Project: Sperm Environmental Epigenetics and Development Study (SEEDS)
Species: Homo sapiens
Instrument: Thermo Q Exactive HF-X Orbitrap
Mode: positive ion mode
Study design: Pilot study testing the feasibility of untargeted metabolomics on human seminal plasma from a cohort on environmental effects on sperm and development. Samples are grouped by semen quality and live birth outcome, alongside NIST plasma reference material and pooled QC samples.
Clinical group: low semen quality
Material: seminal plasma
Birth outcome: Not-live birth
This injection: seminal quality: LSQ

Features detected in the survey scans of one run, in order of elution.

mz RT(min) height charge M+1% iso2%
118.1227 2.55 1.6e7 - - -
150.9690 2.55 1.4e7 - - -
134.1177 2.55 9.9e6 - - -
120.9810 2.55 9.3e6 - - -
476.2173 2.55 1.5e6 2 45 -
161.0122 2.55 1.4e6 - - -
265.1475 2.55 1.1e6 - - -
244.6213 2.55 8.9e5 - - -
227.9383 2.55 8.3e5 - - -
356.1683 2.55 6.5e5 - - -
267.1501 2.57 1.4e7 - - -
260.1492 2.57 6.9e6 - - -
252.1085 2.57 5.9e6 - - -
147.0847 2.57 3.5e6 - - -
476.1766 2.57 1.4e6 - - -
268.6499 2.57 1.2e6 - - -
351.4893 2.57 1.2e6 - - -
394.5308 2.57 9.1e5 - - -
412.1878 2.57 8.8e5 - - -
175.0480 2.59 1.2e7 - - -
269.1132 2.59 5.1e6 - - -
154.0501 2.59 3.7e6 - - -
153.0660 2.61 1.2e7 - - -
295.6609 2.61 9.8e6 - - -
526.2177 2.61 5.1e6 - - -
350.8138 2.61 4.0e6 - - -
399.7089 2.63 2.0e7 - - -
299.6508 2.63 8.9e6 - - -
322.1559 2.63 7.4e6 - - -
661.3159 2.63 3.4e6 - - -
444.4582 2.63 3.2e6 - - -
173.0786 2.63 2.9e6 - - -
230.1388 2.63 2.9e6 - - -
260.1969 2.63 7.1e5 - - -
295.4522 2.66 8.7e6 - - -
308.6378 2.66 2.8e6 - - -
122.9740 2.66 1.8e6 - - -
191.9721 2.66 1.6e6 - - -
296.1241 2.68 1.4e7 - - -
154.0693 2.68 7.0e6 - - -
